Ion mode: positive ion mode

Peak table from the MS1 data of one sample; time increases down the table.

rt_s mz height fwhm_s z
239 145.930 9.1e0 9 -
240 186.957 3.7e1 9 -
241 209.155 5.6e1 3 -
241 207.136 2.1e1 3 -
241 329.149 1.6e1 3 -
242 330.558 2.6e1 4 -
243 665.076 5.9e1 3 -
243 272.120 5.7e1 4 -
243 591.611 4.8e1 2 -
243 619.071 4.8e1 5 -
243 1151.273 4.7e1 4 -
243 593.118 3.3e1 4 -
243 659.102 2.6e1 4 -
244 664.081 5.1e1 5 -
244 445.116 3.0e1 3 -
244 1863.477 4.7e1 2 -
245 959.153 3.1e1 3 -
245 373.242 1.1e1 3 -
246 434.019 5.4e1 3 -
246 928.204 1.0e1 3 -
246 340.555 1.8e1 3 -
247 169.050 2.8e1 3 -
247 110.020 9.1e0 10 -
247 622.260 7.1e0 3 -
248 447.098 2.3e1 5 -
248 130.965 3.5e1 3 -
248 128.952 2.8e1 5 -
248 159.101 2.6e1 2 -
248 186.955 2.4e1 5 -
249 642.273 4.1e1 3 -
249 113.967 2.9e1 6 -
249 957.158 1.8e1 5 -
249 156.967 1.2e1 2 -
249 587.136 5.5e1 12 -
249 1747.360 4.2e1 2 -
249 445.117 2.9e1 4 -
249 461.263 2.3e1 4 -
249 597.146 1.8e1 5 -
249 618.566 1.7e1 3 -
250 593.117 5.3e1 5 -
250 591.611 4.2e1 4 -
250 551.133 2.9e1 5 -
250 900.647 1.8e1 4 2
250 604.120 1.4e1 5 -
250 708.061 1.5e1 4 -
251 932.139 2.5e1 3 -
251 375.128 1.7e1 3 -
251 102.015 1.0e1 3 -
252 159.104 5.5e1 2 -
252 129.129 7.1e0 6 -
252 114.976 6.3e0 4 -
252 665.085 3.3e1 6 -
253 577.151 4.4e1 4 -
253 757.216 2.8e1 5 -
253 112.012 1.2e1 8 -
253 565.843 1.0e1 4 -
253 667.062 1.2e1 2 -
255 611.160 6.0e1 9 -
255 581.144 2.8e1 6 -
255 141.960 2.7e1 11 -
255 186.958 2.1e1 3 -
255 236.946 1.3e1 4 -
257 533.172 2.4e1 4 -
257 650.088 5.3e1 3 -
257 1211.291 2.1e1 3 -
257 261.065 1.8e1 2 -
258 346.239 4.4e1 2 -
258 518.220 2.8e1 4 -
258 553.305 2.7e1 4 -
258 648.590 1.6e1 3 -
259 110.013 1.2e1 5 -
260 279.171 5.9e1 4 -
260 159.966 1.0e1 4 -
260 593.140 3.5e1 4 -
260 579.161 3.1e1 4 -
261 113.966 5.6e1 8 -
261 111.021 3.3e1 7 -
261 359.228 2.4e1 4 -
261 539.224 1.0e1 6 -
261 611.174 4.8e1 6 -
261 186.960 3.3e1 6 -
262 332.213 3.0e1 4 -
262 573.085 5.9e1 3 -
262 141.960 2.8e1 4 -
262 609.288 2.2e1 3 -
262 111.983 1.2e1 6 -
263 611.161 4.6e1 3 -
263 105.034 3.9e1 3 -
263 337.060 6.0e1 3 -
263 110.021 9.0e0 5 -
265 841.137 5.9e1 5 -
265 801.196 5.5e1 4 -
265 373.241 4.3e1 4 -
265 1412.380 4.2e1 2 -
265 820.188 4.2e1 4 -
265 785.171 3.4e1 4 -
265 1302.240 4.6e1 3 -
266 219.103 5.7e1 2 -
267 634.069 1.8e1 3 -
267 479.228 1.1e1 6 -
267 155.038 1.8e1 5 -
268 804.769 1.3e1 4 -
268 207.140 8.1e0 5 -
268 796.434 1.1e1 4 -
268 193.082 1.0e1 3 -
269 110.020 1.3e1 4 -
269 736.744 5.5e1 4 3
269 581.163 2.0e1 5 -
270 141.963 2.8e1 5 -
271 593.157 5.0e1 4 -
271 130.966 4.1e1 3 -
271 374.231 4.6e1 3 -
271 686.141 4.4e1 3 -
271 736.059 9.6e0 3 -
272 566.171 4.2e1 4 -
272 667.138 1.7e1 3 -
272 567.256 1.1e1 3 -
273 597.174 3.3e1 4 -
273 211.096 8.8e0 4 -
273 111.018 2.9e1 9 -
274 141.959 3.0e1 9 -
274 158.006 1.6e1 5 -
274 114.968 1.0e1 6 -
275 128.953 4.6e1 18 -
275 609.174 3.0e1 4 -
275 756.307 1.8e1 4 -
276 788.207 3.1e1 6 -
276 171.989 1.0e1 4 -
276 100.510 1.0e1 4 -
277 302.209 4.8e1 4 -
277 461.763 3.4e1 4 -
277 186.960 3.1e1 8 -
277 112.013 1.3e1 5 -
278 554.225 3.1e1 3 -
278 110.019 1.3e1 8 -
278 405.139 8.7e0 5 -
279 671.187 3.7e1 2 -
279 171.992 1.3e1 3 -
279 137.063 5.6e1 3 -
279 544.103 2.4e1 2 -
280 600.232 1.3e1 4 -
280 581.151 1.7e1 4 -
280 114.971 1.2e1 8 -
281 540.239 5.3e1 5 -
281 313.149 4.6e1 5 -
281 561.162 2.7e1 3 -
282 318.185 5.6e1 2 -
282 523.242 1.6e1 3 -
282 100.513 1.1e1 6 -
283 141.960 3.5e1 39 -
284 112.019 1.5e1 6 -
285 437.994 1.9e1 3 -
285 177.056 1.7e1 3 -
285 110.019 1.4e1 6 -
285 856.481 1.1e1 3 -
285 867.442 1.1e1 4 -
285 211.101 1.0e1 5 -
285 549.168 3.3e1 4 -
285 699.053 1.6e1 3 -
286 130.010 7.1e0 4 -
286 126.956 7.3e0 4 -
287 158.004 1.7e1 13 -
287 209.085 1.3e1 2 -
287 137.062 1.0e1 3 -
287 787.213 2.0e1 3 -
287 117.933 9.1e0 5 -
288 467.228 9.3e0 4 -
289 130.968 4.8e1 24 -
289 757.208 1.1e1 3 -
291 804.589 4.9e1 4 -
291 1601.444 4.7e1 3 -
291 1655.339 2.1e1 2 -
291 1624.349 3.1e1 3 -
291 840.149 1.7e1 5 -
292 1571.437 5.8e1 3 -
292 1264.340 4.1e1 2 -
292 813.175 3.7e1 4 -
292 800.218 3.2e1 4 -
292 782.665 3.0e1 2 -
292 1597.313 2.5e1 3 -
292 834.197 2.1e1 3 -
293 1594.354 6.1e1 4 1
293 793.197 5.7e1 4 -
293 1566.327 2.7e1 4 -
293 809.153 2.6e1 5 -
293 648.075 4.9e1 4 -
293 649.094 3.5e1 4 -
293 413.069 3.4e1 4 -
293 341.141 2.6e1 4 -
294 128.955 3.5e1 9 -
294 386.128 4.4e1 2 -
294 510.127 3.2e1 4 -
294 626.295 3.0e1 4 -
294 403.142 1.5e1 3 -
294 562.036 1.2e1 3 -
295 607.167 2.2e1 7 -
295 112.015 1.4e1 4 -
295 463.127 4.6e1 4 -
296 225.079 4.8e1 2 -
296 565.156 2.4e1 6 -
297 677.210 4.1e1 4 -
297 128.951 3.9e1 12 -
297 712.249 2.5e1 3 -
297 110.017 1.1e1 6 -
297 596.166 5.7e1 5 -
297 357.140 1.1e1 5 -
297 102.014 6.7e0 7 -
298 581.152 5.5e1 3 -
298 130.968 4.9e1 3 -
298 495.139 5.7e1 4 -
298 331.155 3.2e1 4 -
298 580.178 1.3e1 5 -
298 394.189 1.3e1 3 -
299 171.989 8.1e0 5 -
299 111.981 1.8e1 5 -
299 154.989 1.4e1 5 -
300 625.133 1.3e1 4 -
300 171.996 8.1e0 5 -
301 301.173 3.3e1 3 -
301 531.154 1.7e1 4 -
301 145.932 1.6e1 6 -
301 591.218 9.1e0 5 -
301 594.276 4.9e1 5 -
301 565.162 2.4e1 3 -
301 795.102 1.4e1 3 -
301 182.986 9.1e0 3 -
302 733.138 1.2e1 3 -
302 227.097 1.1e1 3 -
302 968.270 6.6e0 4 -
303 701.167 2.9e1 4 -
303 341.137 2.1e1 4 -
303 541.168 1.2e1 2 -
303 186.959 2.9e1 4 -
303 112.962 8.7e0 6 -
304 559.168 5.0e1 3 -
304 802.218 1.7e1 3 -
304 100.508 1.4e1 7 -
304 111.986 9.5e0 5 -
305 606.182 1.3e1 3 -
305 156.970 7.9e0 4 -
306 567.194 7.2e0 3 -
306 158.003 1.8e1 4 -
306 177.055 1.6e1 8 -
306 127.037 8.1e0 5 -
307 401.151 1.4e1 3 -
307 130.008 9.1e0 6 -
307 113.965 4.9e1 18 -
308 596.164 2.7e1 3 -
308 838.734 1.8e1 5 -
308 128.954 4.5e1 27 -
308 115.966 1.4e1 17 -
308 838.420 1.0e1 4 -
310 640.202 1.7e1 5 -
310 111.984 1.6e1 6 -
310 110.021 1.5e1 10 -
310 114.974 1.3e1 5 -
311 588.327 3.8e1 4 -
311 607.156 3.5e1 5 -
312 128.951 3.4e1 4 -
312 550.225 2.7e1 3 -
312 538.222 2.1e1 4 -
312 158.001 1.7e1 3 -
312 521.188 1.7e1 5 -
313 579.146 1.4e1 6 -
314 123.043 2.8e1 3 -
314 263.972 4.3e1 3 -
315 112.018 1.5e1 3 -
316 892.184 4.2e1 4 1
316 877.161 2.3e1 3 -
316 843.127 1.3e1 4 -
316 186.961 3.4e1 4 -
317 631.104 1.9e1 3 -
318 525.122 5.6e1 4 -
318 1532.294 3.8e1 3 -
318 731.251 3.0e1 3 -
318 469.042 3.0e1 4 -
318 101.059 2.3e1 3 -
318 332.092 1.8e1 3 -
318 143.960 8.1e0 9 -
318 592.062 5.4e1 4 -
318 1040.185 4.1e1 2 -
318 1530.287 3.9e1 4 -
318 757.191 3.3e1 2 1
318 633.086 2.6e1 3 -
318 747.247 2.0e1 3 -
319 1000.260 4.2e1 5 -
319 766.285 2.6e1 5 -
319 689.214 2.8e1 3 -
319 110.017 1.4e1 4 -
320 771.211 2.8e1 4 -
320 351.071 3.8e1 4 -
320 733.255 1.4e1 5 -
320 171.999 1.0e1 5 -
320 343.092 9.0e0 4 -
321 267.066 1.9e1 3 -
321 416.263 4.1e1 2 -
321 186.956 3.2e1 7 -
321 284.074 3.0e1 3 -
321 137.097 2.2e1 4 -
322 993.288 2.4e1 4 -
322 177.126 1.8e1 3 -
322 223.134 3.1e1 3 -
323 156.972 1.4e1 3 -
323 114.972 1.0e1 3 -
323 1122.340 2.1e1 4 -
323 115.965 1.8e1 8 -
323 110.020 1.3e1 4 -
323 163.133 8.1e0 4 -
324 520.234 5.1e1 8 1
324 835.262 4.7e1 4 -
324 479.127 2.3e1 4 -
325 156.976 1.3e1 4 -
325 154.989 1.1e1 4 -
326 186.956 3.4e1 3 -
326 111.980 1.4e1 8 -
326 100.512 7.0e0 3 -
327 393.094 1.5e1 3 -
327 145.930 1.3e1 3 -
328 641.194 1.4e1 5 -
328 772.210 1.4e1 4 -
328 283.152 2.5e1 5 -
328 437.152 2.2e1 2 -
329 392.255 4.0e1 4 -
329 154.995 1.7e1 4 -
329 158.003 1.6e1 5 -
329 171.993 1.0e1 8 -
329 186.961 3.3e1 5 -
330 111.984 2.1e1 4 -
330 712.219 1.1e1 4 -
330 130.006 1.0e1 4 -
331 963.278 4.5e1 3 -
331 747.206 3.1e1 4 -
331 736.229 2.1e1 5 -
332 759.199 5.1e1 4 -
332 671.197 4.6e1 4 1
332 714.205 4.1e1 4 -
332 141.961 3.4e1 16 -
332 491.125 3.4e1 7 -
332 711.194 2.8e1 7 -
332 685.186 2.0e1 3 -
332 514.153 1.9e1 3 -
332 695.183 8.1e0 4 -
332 145.936 1.6e1 5 -
334 715.192 5.3e1 6 -
334 802.218 3.5e1 5 -
334 592.206 4.3e1 3 -
334 835.284 3.9e1 5 -
334 186.957 3.9e1 6 -
334 636.293 1.6e1 4 -
335 110.020 1.8e1 8 -
335 433.243 3.4e1 4 -
336 182.976 1.4e1 3 -
336 114.970 1.3e1 4 -
336 111.982 1.9e1 6 -
336 169.977 1.3e1 9 -
337 128.954 4.5e1 12 -
337 743.228 1.9e1 4 -
337 100.508 1.5e1 10 -
338 110.017 2.0e1 4 -
338 435.161 7.1e0 4 -
339 177.057 1.3e1 7 -
339 772.239 2.6e1 4 -
339 112.016 2.5e1 15 -
339 997.285 2.3e1 5 -
340 766.302 4.5e1 2 -
340 551.159 2.3e1 4 -
340 110.019 1.3e1 5 -
340 111.518 7.1e0 5 -
340 890.832 1.6e1 6 -
340 130.003 1.3e1 4 -
341 742.224 1.5e1 4 -
341 112.958 1.0e1 6 -
343 711.199 2.6e1 4 -
343 115.963 1.0e1 8 -
343 579.141 5.3e1 4 -
343 114.969 7.1e0 5 -
344 627.281 1.0e1 4 -
345 458.725 1.1e1 4 -
348 981.997 6.5e0 4 -
349 985.368 1.6e1 5 -
350 754.246 2.3e1 4 -
350 831.163 1.9e1 4 -
350 741.229 1.5e1 5 -
350 219.104 5.5e1 4 -
351 982.751 3.1e1 4 -
351 112.961 1.0e1 4 -
352 1548.737 1.4e1 5 -
352 925.157 1.7e1 4 -
353 1123.346 4.3e1 6 -
353 1127.287 1.3e1 4 -
354 121.031 3.0e1 3 -
354 233.989 2.6e1 4 -
354 171.150 1.6e1 4 -
354 743.243 1.4e1 4 -
354 997.313 1.5e1 4 -
355 1462.123 5.7e1 2 -
355 690.220 2.7e1 7 -
355 112.016 2.0e1 4 -
356 323.125 1.6e1 2 -
356 311.128 3.3e1 4 -
